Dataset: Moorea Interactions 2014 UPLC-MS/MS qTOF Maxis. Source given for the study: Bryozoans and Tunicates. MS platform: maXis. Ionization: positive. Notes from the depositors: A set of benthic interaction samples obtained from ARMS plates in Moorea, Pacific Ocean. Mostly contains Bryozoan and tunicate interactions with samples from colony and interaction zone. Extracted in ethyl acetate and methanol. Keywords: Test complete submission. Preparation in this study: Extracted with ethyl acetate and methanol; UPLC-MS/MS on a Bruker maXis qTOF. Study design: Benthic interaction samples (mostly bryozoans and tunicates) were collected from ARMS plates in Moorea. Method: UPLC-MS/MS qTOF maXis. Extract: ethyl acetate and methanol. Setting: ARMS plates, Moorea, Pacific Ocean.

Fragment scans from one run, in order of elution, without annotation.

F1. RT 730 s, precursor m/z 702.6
108.9 10
158.9 15
182.0 11
184.0 25
225.3 11
226.9 100
294.8 15
362.8 18
430.8 12
637.3 10
692.6 10
699.3 9
699.4 19
700.3 10

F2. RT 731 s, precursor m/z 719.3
226.9 31
359.1 16
359.1 100
360.1 27
364.1 61
364.2 20
378.8 18
447.8 25
532.3 19
581.3 19
674.8 18
717.3 20
719.3 41
719.3 28

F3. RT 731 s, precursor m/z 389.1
58.5 16
113.8 18
148.1 19
187.0 18
234.9 16
257.9 16
279.1 24
289.0 19
331.0 16
367.8 19
368.2 17
387.1 31
387.1 18
389.1 100

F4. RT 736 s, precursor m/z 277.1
122.1 32
131.9 26
148.0 23
169.9 100
179.9 25
193.9 28
195.0 25
211.9 25
213.9 25
223.9 24
257.2 5
277.1 54

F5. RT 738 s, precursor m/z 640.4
96.1 24
147.1 26
226.9 37
274.8 24
277.9 23
296.9 28
356.2 36
362.8 33
369.1 23
637.3 37
637.4 55
638.3 52
640.2 26
640.4 100

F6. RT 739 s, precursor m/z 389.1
131.9 32
178.9 24
261.0 27
277.0 32
290.1 24
297.2 26
318.1 26
341.1 24
342.1 23
345.8 22
387.1 26
389.1 26
389.1 100
389.2 25

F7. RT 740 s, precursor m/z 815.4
123.1 58
184.0 100
226.9 59
260.1 65
295.2 54
362.8 58
365.1 54
403.2 63
494.8 57
510.2 55
747.3 67
813.4 52
813.5 78
815.4 90

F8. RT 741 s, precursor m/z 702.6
62.9 6
69.9 5
140.5 6
158.9 9
165.0 6
226.9 100
228.9 6
294.8 14
332.1 8
362.8 27
430.8 9
435.2 6
567.7 6
699.4 8

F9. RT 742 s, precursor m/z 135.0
77.9 31
81.6 33
94.2 5
107.0 38
107.9 41
119.0 34
120.0 49
121.0 100
121.1 50
121.7 25
122.0 15
122.9 13
123.2 24

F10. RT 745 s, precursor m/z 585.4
158.9 21
158.9 10
226.9 10
307.8 10
311.2 23
415.2 10
445.2 11
566.2 12
582.7 10
583.2 14
583.3 30
585.2 11
585.4 100
585.7 13

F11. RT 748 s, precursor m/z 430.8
52.0 37
88.1 21
90.9 41
116.9 24
144.0 28
155.0 21
158.9 100
159.9 23
162.0 21
164.0 33
212.9 24
371.2 23
372.1 21
431.1 32

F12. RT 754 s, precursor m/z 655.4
158.9 48
226.9 20
231.0 19
308.1 20
385.2 20
420.7 23
585.4 27
589.3 18
652.4 22
653.3 19
653.4 19
655.3 23
655.4 100
655.5 24

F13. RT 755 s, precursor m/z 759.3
158.9 51
297.0 34
352.8 44
430.8 55
625.3 42
750.3 36
755.4 46
756.4 65
757.2 38
757.3 35
757.4 65
759.3 32
759.3 100
759.4 39

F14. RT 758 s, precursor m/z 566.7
49.7 7
125.6 8
140.9 7
158.9 41
159.9 7
171.7 7
226.4 10
226.9 100
227.9 16
270.9 8
481.1 9
504.9 7
511.6 7
532.2 8

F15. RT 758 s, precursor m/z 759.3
77.6 23
158.9 26
184.0 60
226.9 50
265.9 29
362.8 27
449.2 28
507.9 29
625.3 30
669.3 26
757.4 26
757.5 28
759.3 100
759.4 25

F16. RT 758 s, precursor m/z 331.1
92.6 31
96.4 27
213.1 18
301.1 26
309.0 34
327.9 37
329.1 27
331.1 100
331.1 31

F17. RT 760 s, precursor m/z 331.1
48.8 2
103.6 20
119.0 17
122.9 23
129.9 22
209.0 21
216.0 31
255.1 11
316.1 17
329.1 10
331.1 100

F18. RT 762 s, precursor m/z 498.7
45.3 20
90.9 17
108.3 19
123.0 19
153.0 16
158.9 18
158.9 96
216.8 17
226.6 20
226.9 100
355.1 17
415.2 18
496.2 17
497.1 17

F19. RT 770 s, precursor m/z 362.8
143.4 28
158.9 100
181.0 27
190.9 28
197.9 29
219.8 29
220.6 43
226.9 29
231.8 31
233.0 31
269.1 34
286.6 37
305.1 39
361.1 33

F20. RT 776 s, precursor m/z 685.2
119.1 16
226.9 26
230.0 16
311.2 13
336.8 13
358.2 13
549.3 17
550.3 18
627.4 13
681.4 19
683.3 13
683.4 24
685.2 100
685.4 19

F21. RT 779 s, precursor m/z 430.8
53.4 13
89.6 17
90.9 14
132.9 14
158.9 100
159.9 23
161.0 14
161.0 13
226.9 43
227.9 14
251.0 12
302.1 15
315.7 15
371.1 13

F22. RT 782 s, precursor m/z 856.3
124.1 29
158.9 64
184.0 29
235.1 29
361.0 31
362.8 45
430.8 62
447.8 58
515.7 36
566.7 31
729.3 44
788.3 100
789.3 36
856.4 42

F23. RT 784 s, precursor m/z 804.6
145.1 25
150.9 27
175.1 24
226.9 100
362.8 28
430.8 41
474.6 24
498.7 25
566.7 35
768.3 24
801.2 24
801.3 44
801.4 26
804.3 38

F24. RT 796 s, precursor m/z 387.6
162.9 16
172.9 14
214.8 18
232.9 18
246.6 14
250.9 20
253.8 13
274.8 13
300.4 14
338.8 16
340.9 13
341.1 100
359.1 17
372.8 13

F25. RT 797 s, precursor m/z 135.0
106.0 36
120.4 16
121.1 100
122.0 25

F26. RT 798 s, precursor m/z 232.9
54.1 30
66.4 29
89.0 35
96.9 30
140.9 85
155.9 32
158.9 100
176.9 62
177.9 28
187.9 28
190.8 34
204.7 40
209.3 40
214.9 29

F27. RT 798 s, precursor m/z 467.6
184.0 91
232.8 70
300.8 56
302.5 53
309.5 54
311.5 100
396.2 56
400.6 60
407.6 69
409.7 52
446.7 52
447.1 54
449.1 56
464.2 92

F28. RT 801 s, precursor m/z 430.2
230.1 31
254.6 52
260.5 30
261.1 41
268.8 33
285.0 31
317.7 32
322.0 32
341.1 53
343.1 38
372.3 32
400.2 45
409.7 100
410.2 57

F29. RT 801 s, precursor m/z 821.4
67.4 10
74.2 9
154.3 7
184.0 100
184.7 8
185.0 7
226.9 8
341.1 7
527.1 7
670.5 7
697.2 7
699.2 8
774.2 18
821.4 12

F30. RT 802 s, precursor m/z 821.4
83.0 16
107.8 11
124.4 13
125.0 11
184.0 100
184.0 14
185.0 12
186.0 14
204.0 11
424.1 14
468.1 17
588.0 11
636.4 12
709.0 11

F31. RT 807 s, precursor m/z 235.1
50.8 38
61.0 36
106.0 39
131.9 33
132.9 38
134.0 36
152.9 35
168.9 100
170.9 39
178.9 35
188.9 40
215.9 44
233.0 34
234.9 38

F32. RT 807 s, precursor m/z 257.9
106.4 46
123.0 46
134.9 41
137.2 41
158.3 38
172.9 40
183.8 44
212.9 36
218.9 47
219.8 40
222.1 40
230.9 48
234.9 100
252.9 38

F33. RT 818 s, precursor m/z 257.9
46.1 31
136.9 31
140.9 30
157.6 30
166.4 40
170.9 34
172.9 32
179.2 32
180.9 53
196.8 37
198.9 44
200.9 100
234.9 98
236.9 69

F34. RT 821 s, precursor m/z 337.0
149.0 49
184.3 44
234.8 49
234.8 44
259.8 49
260.8 53
264.3 60
270.8 46
272.8 46
276.8 47
287.1 50
287.8 47
294.8 100
295.8 77

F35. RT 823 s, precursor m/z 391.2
131.0 32
149.0 100
149.1 29
181.5 33
186.6 26
193.1 30
197.9 28
282.7 25
286.8 28
288.8 29
307.0 34
326.8 35
327.7 24
346.8 36

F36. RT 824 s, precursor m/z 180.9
65.2 43
95.9 37
96.9 42
97.9 100
103.9 44
119.9 36
134.9 43
135.9 48
138.9 39
141.9 51
144.5 37
149.0 44
156.9 40
170.9 41

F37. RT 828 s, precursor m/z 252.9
106.2 31
130.0 30
149.9 32
154.5 40
155.8 33
166.8 33
183.8 40
185.0 31
187.9 27
198.9 80
209.9 28
216.9 38
234.9 100
237.9 28

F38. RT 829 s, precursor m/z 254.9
53.4 31
80.7 35
134.9 32
140.9 32
175.0 36
187.9 32
190.4 38
198.9 35
200.9 42
216.9 40
218.9 36
234.9 100
236.9 45
252.9 64

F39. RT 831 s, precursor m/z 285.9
88.0 62
88.1 49
132.9 47
165.9 56
184.9 46
194.9 47
198.5 50
198.9 100
216.9 55
222.8 45
226.9 46
234.9 72
238.0 51
246.9 56

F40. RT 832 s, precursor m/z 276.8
134.9 13
149.9 15
163.8 15
165.8 14
167.9 16
183.8 15
184.9 13
187.0 13
198.9 30
216.9 52
234.9 100
236.9 15
247.3 17
252.9 16

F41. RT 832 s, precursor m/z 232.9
104.9 53
106.2 45
125.9 53
133.9 54
143.6 45
160.9 66
168.9 52
174.9 49
174.9 55
192.9 61
198.9 100
199.9 52
209.9 50
216.9 74

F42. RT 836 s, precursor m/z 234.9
128.9 42
129.9 44
130.9 52
133.9 44
138.9 47
145.4 51
149.9 50
168.9 48
171.9 47
194.8 88
198.9 89
201.9 46
216.9 100
234.9 59

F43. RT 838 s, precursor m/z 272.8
113.9 48
125.1 42
172.8 60
178.9 58
180.9 60
183.4 43
195.8 47
198.9 100
210.9 43
216.9 91
220.8 56
234.9 44
238.8 47
254.8 44

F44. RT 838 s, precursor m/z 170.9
84.0 40
97.9 51
110.9 41
112.9 39
115.9 52
116.9 70
116.9 39
116.9 54
131.2 38
132.0 37
133.9 57
134.9 100
141.9 58
142.9 54

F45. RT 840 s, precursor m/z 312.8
105.0 39
134.9 47
136.9 100
160.9 41
164.9 39
167.0 42
182.9 53
258.8 43
263.8 39
270.8 52
273.8 38
276.8 94
294.8 64
312.8 80

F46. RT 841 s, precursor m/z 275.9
80.7 36
105.8 53
164.9 37
180.9 48
182.8 37
191.9 67
198.9 72
210.9 44
216.9 60
234.9 100
236.8 39
236.9 45
252.8 57
252.9 53

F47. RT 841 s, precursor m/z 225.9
68.9 31
98.9 31
99.9 27
104.9 36
113.0 28
120.9 50
122.9 32
140.9 29
155.9 32
156.9 100
173.9 32
174.9 55
184.9 34
202.9 33
